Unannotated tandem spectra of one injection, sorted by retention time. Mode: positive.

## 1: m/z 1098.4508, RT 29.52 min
261.049 3
357.438 3
385.447 4
425.375 4
453.437 4
517.550 3
587.562 4
613.555 4
713.758 5
725.681 4
767.686 3
818.910 7
819.902 15
820.859 4
821.767 4
835.776 7
836.889 4
917.845 100
918.863 46
919.957 5
1079.723 9
1080.733 5

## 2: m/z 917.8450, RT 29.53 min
329.169 17
357.312 18
449.653 15
489.531 14
569.692 16
573.545 17
597.841 16
613.830 15
628.148 19
629.556 19
641.751 15
671.794 23
699.712 14
713.696 18
723.684 18
739.802 26
819.948 100
820.704 22
821.884 18
835.459 19
848.875 25
861.747 20

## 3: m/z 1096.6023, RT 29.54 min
261.079 18
571.779 4
585.796 4
603.694 4
613.591 4
653.911 4
667.841 4
711.384 5
721.866 4
817.865 100
818.919 38
819.834 6
821.784 4
835.829 9
915.662 4
917.856 84
979.973 4
981.116 4
990.012 4
1025.992 5
1079.893 7
1094.070 6

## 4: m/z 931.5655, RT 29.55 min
221.126 26
265.319 38
267.311 14
309.288 43
341.377 71
353.233 65
385.303 94
397.166 29
441.312 43
485.397 30
529.487 30
573.465 27
605.497 14
679.547 100
680.467 22
693.267 16
711.537 18
799.605 17
825.456 14
843.754 42
887.580 34
888.617 26

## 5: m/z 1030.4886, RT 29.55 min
425.385 6
451.509 5
453.447 6
479.396 5
521.499 4
533.695 4
561.572 6
563.558 4
589.584 4
603.574 4
645.463 4
657.606 4
671.603 4
725.722 5
751.911 9
753.843 7
769.856 5
849.788 100
850.718 24
851.857 99
1011.676 9
1013.722 9

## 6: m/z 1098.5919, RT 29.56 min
261.142 3
371.231 4
425.477 3
493.580 4
517.632 4
521.489 4
545.623 3
697.565 4
725.709 4
818.792 6
819.887 13
820.998 6
821.753 4
835.748 4
836.780 4
917.805 100
918.803 50
919.813 25
1007.828 4
1079.848 13
1080.792 4
1081.970 7

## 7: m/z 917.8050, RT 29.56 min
439.255 27
465.135 24
491.755 19
493.361 19
531.546 23
535.377 24
563.358 24
587.651 21
599.633 23
607.842 19
641.913 25
681.765 18
699.580 28
709.872 22
725.674 23
739.944 23
767.756 22
793.781 20
795.854 22
819.880 100
821.820 43
837.921 19

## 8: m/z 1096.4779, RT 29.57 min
261.183 16
355.399 4
517.615 5
545.668 4
599.736 8
611.598 4
613.828 4
625.691 7
655.829 4
693.762 4
735.729 6
817.815 100
818.770 45
819.758 8
821.784 4
915.889 4
917.924 50
980.144 7
1007.861 5
1033.023 4
1079.983 7
1093.922 10

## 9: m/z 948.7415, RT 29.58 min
221.158 3
265.231 5
309.266 5
341.385 6
353.258 4
385.263 6
397.365 3
441.375 4
485.365 3
679.506 6
887.687 3
929.704 10
930.833 9
931.736 100
932.707 48

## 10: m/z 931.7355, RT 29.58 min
221.185 50
265.160 51
309.265 60
341.347 84
353.291 49
385.234 88
397.270 61
429.188 17
441.395 39
485.241 50
529.312 33
573.353 38
617.420 21
679.477 100
680.581 24
755.601 17
799.661 23
843.655 73
844.510 24
887.823 72
888.793 18
913.497 20

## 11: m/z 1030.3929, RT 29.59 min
357.381 3
385.365 4
397.191 4
425.427 3
467.533 3
521.619 4
531.580 3
561.452 4
563.611 3
603.652 4
645.582 3
657.672 4
699.646 4
751.783 13
752.820 5
753.722 3
767.876 5
849.821 100
850.849 40
851.868 36
1011.754 8
1012.844 5

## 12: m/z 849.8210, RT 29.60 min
173.222 22
357.371 32
427.424 17
437.252 32
505.564 23
531.609 25
532.975 27
535.492 28
575.612 32
587.654 27
613.670 57
617.596 24
627.751 28
631.555 17
671.649 19
685.811 17
739.746 26
751.893 100
752.684 29
753.824 50
767.669 19
779.998 17

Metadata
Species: Halococcoides cellulosivorans
Mass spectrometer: LTQ XL
Material: archaeal biomass lipid extract
Setting: hypersaline lake isolate
Study: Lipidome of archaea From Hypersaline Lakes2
